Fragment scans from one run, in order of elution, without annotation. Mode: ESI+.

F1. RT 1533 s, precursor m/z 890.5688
286.997(102) 505.168(84) 506.280(115) 548.638(125) 609.611(148) 630.585(136) 631.509(151) 705.662(153) 834.650(201) 854.655(176) 855.520(115) 861.610(68) 872.627(999) 873.480(116)

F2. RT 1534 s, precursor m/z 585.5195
157.043(84) 203.122(266) 225.195(101) 241.106(90) 269.185(954) 271.199(136) 281.216(231) 287.186(207) 297.140(999) 298.151(650) 299.244(174) 353.280(106) 529.305(110) 567.423(118)

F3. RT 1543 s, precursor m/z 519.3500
388.235(30) 389.227(13) 405.242(14) 406.241(48) 407.261(24) 443.305(21) 444.308(127) 445.322(79) 461.349(144) 462.324(999) 463.273(620) 463.968(26) 500.368(69) 501.363(52)

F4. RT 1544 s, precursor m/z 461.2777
331.137(28) 355.220(14) 387.212(238) 405.223(999) 425.302(24) 443.277(195)

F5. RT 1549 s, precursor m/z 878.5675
183.963(209) 568.312(540) 570.360(85) 577.601(85) 579.627(77) 581.326(117) 605.618(65) 693.709(86) 749.507(85) 842.614(134) 843.624(93) 844.544(73) 860.603(999) 861.627(231)

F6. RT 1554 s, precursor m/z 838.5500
184.009(24) 475.252(24) 573.320(189) 577.501(22) 578.505(88) 625.357(51) 651.591(24) 652.610(28) 653.559(999) 700.458(39) 705.327(48) 723.401(27) 820.645(154) 821.479(343)

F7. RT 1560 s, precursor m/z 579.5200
239.157(102) 240.162(108) 241.159(32) 247.198(38) 248.186(51) 265.201(157) 266.197(214) 267.204(76) 322.236(52) 504.482(32) 505.510(44) 523.408(38) 561.433(37) 579.521(999)

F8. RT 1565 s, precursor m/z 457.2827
271.080(38) 272.072(46) 310.162(13) 327.095(39) 328.112(59) 345.120(24) 383.209(18) 384.189(38) 397.370(19) 401.201(354) 421.308(15) 439.328(39) 440.339(12) 457.280(999)

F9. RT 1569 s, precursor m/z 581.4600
237.049(12) 270.239(800) 271.247(545) 281.106(14) 337.164(47) 338.189(43) 371.014(211) 524.609(12) 525.288(150) 526.343(10) 562.475(73) 563.466(302) 564.493(16) 581.451(999)

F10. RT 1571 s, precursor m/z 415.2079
91.029(30) 116.999(17) 119.044(999) 126.996(71) 132.997(54) 151.003(18) 247.129(34) 259.061(25) 277.071(70) 279.075(36) 295.095(275) 331.142(63) 359.165(25) 397.279(86)

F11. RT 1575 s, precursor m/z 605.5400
135.055(91) 149.067(76) 247.193(203) 248.189(117) 265.210(999) 266.202(626) 267.196(340) 321.261(194) 322.230(161) 323.245(86) 530.513(136) 531.505(176) 549.427(107) 587.435(170)

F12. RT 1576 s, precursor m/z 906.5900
568.417(132) 646.524(238) 651.512(113) 721.534(176) 759.451(86) 765.685(87) 777.467(115) 815.610(103) 846.664(135) 850.609(154) 870.685(147) 877.726(284) 888.725(999) 889.724(571)

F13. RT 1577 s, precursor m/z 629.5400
203.140(38) 204.144(24) 269.205(58) 270.197(64) 271.218(17) 287.212(16) 288.213(17) 341.321(779) 342.272(999) 343.252(260) 344.220(31) 345.254(14) 395.296(15) 396.294(26)

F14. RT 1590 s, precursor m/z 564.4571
270.260(999) 288.249(16) 321.157(208) 382.252(20) 546.466(458)

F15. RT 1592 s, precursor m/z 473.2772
185.152(36) 211.050(71) 213.183(16) 298.309(23) 305.091(144) 327.226(67) 361.153(672) 373.268(80) 397.303(14) 417.215(999) 427.314(225) 435.278(68) 443.345(19) 473.282(39)

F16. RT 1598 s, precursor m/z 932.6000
287.000(829) 287.917(134) 627.594(101) 672.665(206) 691.348(140) 747.536(231) 803.592(291) 859.625(248) 876.610(203) 896.625(175) 897.584(105) 903.646(197) 914.658(999) 915.604(236)

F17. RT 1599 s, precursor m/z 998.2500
237.218(14) 339.941(56) 340.991(17) 341.966(22) 594.320(15) 596.291(14) 622.199(521) 623.255(249) 624.211(999) 625.480(14) 640.175(81) 641.267(40) 642.223(130) 981.104(130)

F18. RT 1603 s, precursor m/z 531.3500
325.171(10) 419.236(10) 457.328(85) 473.370(18) 474.337(128) 475.290(147) 513.348(999) 514.100(48)

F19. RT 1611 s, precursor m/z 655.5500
171.043(367) 185.067(446) 199.071(325) 213.082(337) 267.197(331) 341.262(893) 342.257(965) 369.263(772) 370.256(999) 371.350(413) 521.371(751) 599.367(780) 637.565(857) 638.340(900)

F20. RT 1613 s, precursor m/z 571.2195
197.144(166) 298.256(13) 311.254(19) 316.291(11) 339.991(110) 459.300(19) 497.428(10) 514.367(45) 515.324(125) 535.281(26) 552.608(61) 553.579(209) 554.209(999) 562.907(43)

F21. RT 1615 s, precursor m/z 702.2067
184.005(500) 222.985(201) 340.142(202) 364.241(803) 371.127(601) 429.092(681) 445.105(999) 519.176(182) 651.161(179) 666.604(209) 667.264(820) 683.684(285) 684.539(826) 685.578(419)

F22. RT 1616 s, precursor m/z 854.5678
184.012(326) 259.160(43) 526.332(91) 544.332(999) 545.349(42) 628.610(48) 655.612(347) 669.623(93) 756.678(73) 794.623(78) 818.727(66) 819.641(72) 836.532(546) 837.526(194)

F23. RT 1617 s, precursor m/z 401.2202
175.066(10) 233.104(31) 289.114(26) 298.273(14) 299.179(11) 327.265(13) 341.279(12) 345.142(999) 355.311(16) 365.305(82) 373.352(11) 383.292(220) 384.210(12)

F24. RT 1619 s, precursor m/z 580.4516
237.158(14) 270.259(999) 271.223(30) 281.091(20) 337.176(84) 398.317(13) 524.565(15) 547.476(10) 562.461(284) 563.468(23)

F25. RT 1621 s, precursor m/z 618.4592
184.099(106) 265.185(297) 279.240(273) 316.272(109) 335.367(157) 341.233(118) 342.280(188) 343.270(158) 531.443(452) 544.579(116) 582.386(127) 583.496(134) 600.396(999) 601.377(514)

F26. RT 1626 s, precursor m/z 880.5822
184.070(294) 283.016(49) 552.440(101) 570.357(999) 621.462(152) 695.517(60) 782.593(59) 793.479(434) 794.488(90) 826.605(46) 844.549(113) 845.591(54) 862.530(716) 863.582(202)

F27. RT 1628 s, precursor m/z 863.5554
510.412(267) 511.474(401) 539.365(99) 603.561(216) 649.616(77) 651.569(72) 652.563(506) 677.577(97) 678.568(999) 819.644(95) 827.657(116) 834.588(79) 845.638(719) 846.694(58)

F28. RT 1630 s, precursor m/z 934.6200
282.969(151) 286.827(133) 649.429(43) 650.361(46) 652.616(75) 654.607(58) 673.625(147) 674.558(999) 676.538(54) 692.548(47) 878.615(38) 896.730(44) 905.741(43) 916.702(368)

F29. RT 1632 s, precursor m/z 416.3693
114.085(18) 119.040(122) 120.035(82) 126.983(13) 132.054(293) 295.097(22) 296.109(45) 297.253(17) 311.258(999) 311.910(70) 360.368(14) 398.335(57) 399.254(17) 416.365(497)

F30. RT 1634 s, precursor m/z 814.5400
184.019(26) 603.550(69) 615.616(12) 627.555(104) 628.601(170) 629.544(999) 630.146(40) 716.616(12) 778.599(12) 796.602(62)

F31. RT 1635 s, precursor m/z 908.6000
280.948(105) 282.938(229) 286.855(120) 626.593(96) 628.776(243) 647.581(110) 648.503(999) 649.606(176) 650.567(763) 817.544(103) 872.705(133) 879.585(726) 890.627(867) 891.639(120)

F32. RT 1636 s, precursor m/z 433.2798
311.313(25) 312.229(12) 320.929(25) 322.954(22) 327.287(14) 363.216(655) 364.226(33) 377.232(149) 397.312(999) 398.344(47) 415.331(90) 416.284(23)

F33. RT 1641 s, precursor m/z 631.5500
163.123(163) 267.238(197) 268.230(187) 271.219(163) 272.213(183) 289.226(190) 290.235(266) 341.298(221) 342.307(203) 345.269(687) 346.268(999) 347.271(252) 556.553(189) 575.501(136)

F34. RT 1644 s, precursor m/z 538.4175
184.067(65) 269.008(83) 270.249(475) 282.250(61) 283.226(88) 288.286(125) 295.189(53) 298.258(64) 467.414(146) 468.436(55) 505.134(44) 519.348(113) 520.334(999) 521.242(324)

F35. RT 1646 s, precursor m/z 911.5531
282.991(442) 627.369(19) 629.591(229) 649.569(19) 650.625(41) 651.556(999) 652.198(52) 669.557(56) 893.596(16)

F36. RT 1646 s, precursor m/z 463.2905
197.010(18) 363.206(707) 381.193(11) 407.256(66) 427.316(999) 428.293(29) 433.278(93) 445.341(151) 446.225(18)

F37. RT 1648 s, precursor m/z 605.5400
247.202(212) 249.210(85) 265.226(999) 266.224(196) 267.239(394) 320.259(94) 321.266(252) 341.294(219) 342.286(302) 343.305(140) 363.269(95) 531.524(189) 549.418(164) 587.444(251)

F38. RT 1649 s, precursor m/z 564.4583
265.127(15) 270.247(999) 271.196(74) 321.182(318) 322.211(16) 382.308(46) 546.477(508) 547.488(79)

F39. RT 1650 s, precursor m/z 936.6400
676.671(256) 694.382(169) 695.378(252) 732.461(130) 733.505(242) 749.543(111) 750.521(670) 751.459(999) 789.602(132) 806.526(134) 807.541(269) 845.683(134) 863.591(99) 901.629(193)

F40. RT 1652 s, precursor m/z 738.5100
183.987(999) 184.994(315) 186.015(140) 378.313(14) 482.384(14) 498.431(13) 555.452(21) 597.490(33) 608.421(17) 720.607(36) 721.471(29)

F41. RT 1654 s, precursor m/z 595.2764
184.004(29) 221.168(16) 239.173(383) 298.285(30) 321.973(277) 357.015(27) 371.024(19) 538.404(17) 539.330(44) 576.500(23) 577.608(139) 578.238(999) 578.848(40)

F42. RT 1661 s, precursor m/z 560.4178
251.172(244) 316.376(355) 417.305(122) 429.336(137) 500.473(405) 501.420(250) 503.340(137) 504.380(999) 514.270(179) 522.480(205) 524.447(330) 525.465(216) 542.499(886) 543.367(880)

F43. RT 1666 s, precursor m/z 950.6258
543.370(33) 597.251(42) 635.361(22) 653.260(231) 691.440(87) 709.313(829) 747.418(196) 764.154(28) 765.387(999) 803.567(67) 820.866(31) 821.484(145) 859.536(46) 932.644(24)

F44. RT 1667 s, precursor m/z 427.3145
315.221(12) 327.210(999) 328.192(25) 345.209(62) 353.164(12) 370.227(16) 371.218(109) 381.286(17) 391.393(10) 397.288(160) 408.378(16) 409.315(219) 410.316(21)

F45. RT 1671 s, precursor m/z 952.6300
654.293(135) 655.293(174) 692.449(115) 709.466(155) 710.388(461) 711.372(678) 748.484(107) 749.424(220) 765.468(94) 766.420(465) 767.406(999) 805.511(102) 823.532(150) 861.636(76)

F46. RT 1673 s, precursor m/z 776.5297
184.002(71) 392.255(11) 496.375(20) 577.507(999) 578.151(36) 591.532(412) 758.564(437) 759.246(18)

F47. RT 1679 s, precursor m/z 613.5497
171.080(107) 199.102(90) 203.125(356) 253.198(132) 269.189(999) 271.181(174) 287.199(240) 309.293(238) 327.279(732) 343.290(87) 381.333(198) 557.324(290) 595.432(260) 596.311(148)

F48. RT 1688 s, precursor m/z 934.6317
527.355(57) 583.416(38) 637.336(39) 639.509(35) 674.610(46) 675.420(36) 693.313(274) 731.455(253) 749.374(999) 787.476(130) 805.402(281) 843.553(80) 861.503(49) 899.632(146)

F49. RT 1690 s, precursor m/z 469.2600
298.308(16) 316.319(22) 317.322(7) 351.203(16) 363.203(78) 387.180(12) 397.304(71) 399.180(247) 433.281(639) 469.257(999)

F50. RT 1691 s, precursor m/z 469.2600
298.267(34) 316.301(63) 387.142(23) 399.186(722) 400.151(13) 412.298(15) 413.256(93) 423.390(12) 433.292(999) 434.358(25) 441.393(15) 450.416(23) 451.327(124) 452.305(38)

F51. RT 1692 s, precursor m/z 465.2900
124.999(15) 184.072(13) 226.250(5) 327.227(10) 363.203(15) 364.206(58) 365.200(239) 427.314(147) 428.318(46) 429.321(20) 434.283(8) 435.278(26) 447.277(16) 465.288(999)

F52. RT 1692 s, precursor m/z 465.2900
210.146(27) 363.196(49) 364.180(146) 365.178(999) 391.301(25) 395.324(30) 409.269(234) 427.304(699) 428.296(127) 429.388(113) 435.276(156) 446.345(70) 447.342(469) 448.356(39)

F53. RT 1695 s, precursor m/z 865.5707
90.019(36) 157.176(39) 184.072(999) 185.075(131) 188.221(37) 219.887(39) 289.084(188) 296.094(35) 328.092(39) 338.701(40) 381.318(37) 386.295(36) 499.946(37) 645.197(35)

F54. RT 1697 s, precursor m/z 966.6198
431.294(33) 543.371(32) 613.270(209) 669.252(617) 670.157(31) 707.388(66) 725.281(999) 726.184(47) 763.438(162) 781.383(909) 819.591(103) 837.477(117) 948.707(135) 949.677(47)

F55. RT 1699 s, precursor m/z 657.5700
203.109(269) 204.117(193) 267.196(182) 298.196(192) 316.208(162) 341.263(471) 342.273(557) 343.265(169) 371.252(566) 372.277(797) 373.261(238) 639.500(337) 640.365(347) 657.577(999)

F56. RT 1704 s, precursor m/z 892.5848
483.247(73) 501.191(308) 539.357(89) 557.237(332) 633.279(83) 651.230(251) 689.372(229) 707.339(818) 745.467(464) 763.409(999) 801.501(293) 819.460(525) 857.599(127) 874.652(100)

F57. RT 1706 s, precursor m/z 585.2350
211.150(216) 297.131(12) 340.004(146) 566.696(17) 568.156(999)

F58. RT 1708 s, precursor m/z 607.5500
183.994(161) 247.201(120) 248.211(103) 265.209(588) 266.201(589) 267.219(349) 268.244(234) 321.212(100) 322.252(164) 532.541(150) 533.513(74) 550.673(61) 551.369(176) 589.456(999)

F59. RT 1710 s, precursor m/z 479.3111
209.083(16) 237.094(282) 293.132(999) 294.030(11) 423.278(976) 424.212(45) 433.315(20) 443.361(22) 460.499(14) 461.367(87) 462.369(13)

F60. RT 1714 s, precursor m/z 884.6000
183.999(167) 283.010(101) 508.409(80) 510.501(56) 624.556(190) 625.499(88) 671.522(58) 769.539(57) 824.563(68) 848.526(132) 849.658(70) 856.610(60) 866.606(999) 867.651(151)

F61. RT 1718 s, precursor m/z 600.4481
203.059(60) 263.188(64) 269.244(82) 270.205(61) 313.236(999) 314.220(766) 387.257(38) 488.258(56) 499.398(37) 540.478(44) 543.263(158) 544.363(830) 582.425(419) 583.442(320)

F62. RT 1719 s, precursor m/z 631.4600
132.089(88) 271.207(81) 272.211(82) 291.226(69) 293.235(81) 341.293(750) 342.296(999) 343.296(265) 345.251(112) 346.277(140) 347.282(148) 557.527(70) 613.495(103) 614.372(148)

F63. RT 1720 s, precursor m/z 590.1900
265.198(52) 303.294(30) 307.237(48) 339.239(33) 449.438(103) 530.495(66) 531.502(76) 533.402(44) 534.353(54) 554.403(31) 555.456(47) 571.501(106) 572.478(289) 573.403(999)

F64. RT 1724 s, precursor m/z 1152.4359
298.227(451) 607.538(447) 653.777(290) 841.061(270) 1016.624(448) 1019.495(380) 1022.891(377) 1039.547(292) 1077.904(542) 1096.736(411) 1108.520(309) 1117.751(302) 1133.918(365) 1134.654(999)

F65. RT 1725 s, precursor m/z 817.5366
183.985(382) 265.063(67) 564.338(64) 576.294(70) 605.570(60) 606.565(376) 630.590(179) 631.630(204) 632.554(999) 688.383(81) 781.522(69) 782.443(73) 799.563(511) 800.581(121)

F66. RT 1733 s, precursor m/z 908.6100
227.186(140) 255.139(258) 282.968(208) 286.984(91) 626.556(143) 647.565(158) 648.582(999) 649.627(114) 650.560(134) 666.482(98) 723.447(112) 879.534(76) 890.604(381) 891.644(211)

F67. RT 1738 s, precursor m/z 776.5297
184.016(123) 392.274(12) 419.422(23) 496.413(14) 577.536(521) 578.209(21) 591.556(999) 592.313(37) 758.592(622) 759.525(15)

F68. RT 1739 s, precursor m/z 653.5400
171.056(107) 185.136(127) 201.088(121) 267.197(140) 295.202(107) 313.181(106) 341.271(601) 342.290(175) 367.289(223) 369.245(337) 597.347(999) 598.337(205) 635.579(340) 636.357(261)

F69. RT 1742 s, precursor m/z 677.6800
184.028(124) 184.994(29) 303.303(17) 321.302(37) 322.278(40) 323.301(19) 338.326(522) 339.329(999) 340.333(565) 603.370(28) 617.421(40) 621.383(80) 659.511(46) 660.523(65)

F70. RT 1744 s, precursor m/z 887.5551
264.965(21) 269.169(13) 282.957(876) 341.260(26) 343.168(29) 603.383(38) 605.579(445) 606.612(16) 621.350(14) 623.454(17) 627.570(999) 628.600(20) 645.555(64) 869.600(62)

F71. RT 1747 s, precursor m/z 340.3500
164.171(16) 184.193(16) 199.207(19) 213.227(22) 226.245(16) 227.260(26) 241.263(33) 255.292(39) 269.294(36) 283.297(35) 304.347(579) 305.341(43) 322.338(999) 323.260(76)

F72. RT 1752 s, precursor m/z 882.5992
184.040(120) 283.040(149) 544.410(343) 572.438(206) 621.481(105) 622.571(721) 683.663(119) 795.534(373) 836.674(120) 846.565(105) 847.644(109) 864.568(999) 865.398(155) 867.126(122)

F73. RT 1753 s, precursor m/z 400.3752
116.040(13) 128.998(328) 270.231(27) 298.268(999) 299.069(19) 300.084(14) 311.307(10) 344.207(15) 354.335(13) 382.347(57) 383.215(12)

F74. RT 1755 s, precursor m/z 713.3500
265.235(19) 298.329(26) 337.358(19) 393.164(23) 577.552(45) 578.459(350) 579.471(999) 639.367(22) 650.277(88) 657.493(55) 678.386(22) 683.495(27) 695.438(155) 696.305(794)

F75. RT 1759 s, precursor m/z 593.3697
298.272(269) 299.256(153) 459.317(83) 519.422(130) 536.562(135) 537.320(999) 538.297(84) 547.459(369) 557.374(141) 574.463(92) 575.499(899) 576.424(121) 584.833(242) 585.484(149)

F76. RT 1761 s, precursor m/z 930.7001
286.998(564) 630.489(161) 659.406(131) 661.452(137) 670.640(317) 723.497(119) 783.304(213) 793.872(113) 805.308(115) 873.467(146) 892.724(170) 894.549(246) 912.718(999) 913.566(334)

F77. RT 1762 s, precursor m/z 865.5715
184.007(59) 505.265(83) 509.274(86) 605.631(86) 654.533(515) 679.561(140) 680.579(999) 788.596(75) 805.689(84) 819.529(93) 829.674(106) 846.924(92) 847.589(652) 848.584(242)

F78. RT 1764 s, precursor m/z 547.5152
209.179(20) 210.132(999) 227.129(314) 227.754(15) 512.474(37) 513.473(16) 529.505(37) 530.485(788) 531.227(25)

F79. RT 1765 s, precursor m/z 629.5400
163.075(22) 267.209(34) 270.179(22) 271.187(79) 289.184(47) 327.241(24) 341.270(999) 342.272(333) 343.279(143) 345.253(180) 555.496(25) 573.434(22) 611.490(35) 629.547(240)

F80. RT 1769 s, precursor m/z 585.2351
211.124(235) 270.257(11) 297.093(27) 298.207(27) 339.961(141) 528.307(14) 529.311(152) 566.593(23) 568.085(999) 568.717(31)

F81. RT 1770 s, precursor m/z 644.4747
132.039(999) 191.102(62) 285.248(93) 303.302(67) 341.271(214) 355.396(73) 359.240(268) 360.314(66) 585.482(106) 588.387(69) 609.343(66) 625.494(98) 626.549(284) 627.440(199)

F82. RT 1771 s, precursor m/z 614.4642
269.216(148) 270.306(97) 271.251(75) 309.325(74) 327.244(479) 328.270(291) 358.210(101) 481.322(130) 513.406(110) 527.375(69) 558.341(314) 579.390(161) 596.238(627) 597.372(999)

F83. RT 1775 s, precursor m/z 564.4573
221.058(21) 254.238(23) 265.086(77) 270.227(999) 270.836(53) 288.222(20) 316.273(19) 321.181(22) 332.336(11) 423.356(48) 508.415(253) 546.439(293) 547.434(25)

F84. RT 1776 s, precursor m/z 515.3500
457.357(137) 458.315(999) 459.244(746) 459.968(32)

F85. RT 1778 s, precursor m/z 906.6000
184.105(127) 592.427(110) 624.530(145) 646.612(660) 765.557(150) 775.824(117) 805.470(144) 819.477(164) 821.587(195) 846.630(153) 847.689(211) 870.924(199) 888.590(999) 889.657(297)

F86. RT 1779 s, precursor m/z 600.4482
269.225(63) 270.261(68) 271.271(33) 313.206(999) 314.226(542) 316.269(25) 343.309(24) 513.300(130) 543.405(34) 544.404(121) 565.376(44) 581.544(44) 582.433(201) 583.415(155)

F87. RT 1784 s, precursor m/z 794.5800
184.030(980) 390.268(202) 408.302(366) 521.508(199) 523.501(370) 528.385(150) 549.513(250) 607.617(225) 609.601(475) 653.605(325) 735.611(145) 760.663(161) 776.577(999) 777.595(236)

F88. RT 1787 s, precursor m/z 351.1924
121.022(35) 225.066(112) 239.042(61) 243.255(14) 267.169(23) 277.123(24) 281.136(512) 293.215(29) 295.106(999) 305.343(13) 307.256(18) 315.359(22) 333.205(290) 335.185(60)

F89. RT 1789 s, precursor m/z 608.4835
237.088(12) 265.172(18) 266.232(17) 267.221(14) 281.111(16) 298.296(999) 299.289(24) 337.170(51) 552.392(35) 590.500(262) 591.483(24)

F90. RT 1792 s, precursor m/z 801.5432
184.011(162) 203.061(60) 219.089(999) 560.234(35) 580.419(37) 581.396(31) 616.446(32) 620.444(40) 621.407(28) 728.291(98) 765.543(24) 782.587(68) 783.660(203) 784.508(310)

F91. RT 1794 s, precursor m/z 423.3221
311.172(65) 339.229(65) 353.191(52) 357.337(44) 367.227(999) 395.340(135) 404.697(56) 405.339(478) 406.398(50) 408.267(436)

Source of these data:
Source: Homo sapiens
Instrument: LTQ Orbitrap Velos
Preparation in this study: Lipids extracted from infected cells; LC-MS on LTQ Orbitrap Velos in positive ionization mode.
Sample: material: cells; dose: MOI 5; strain: 2B4; treatment: mock infection; time: 0 h post-infection; method: lipidomics, positive ionization, LTQ Orbitrap Velos
Project: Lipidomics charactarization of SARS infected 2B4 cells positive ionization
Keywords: proteomics
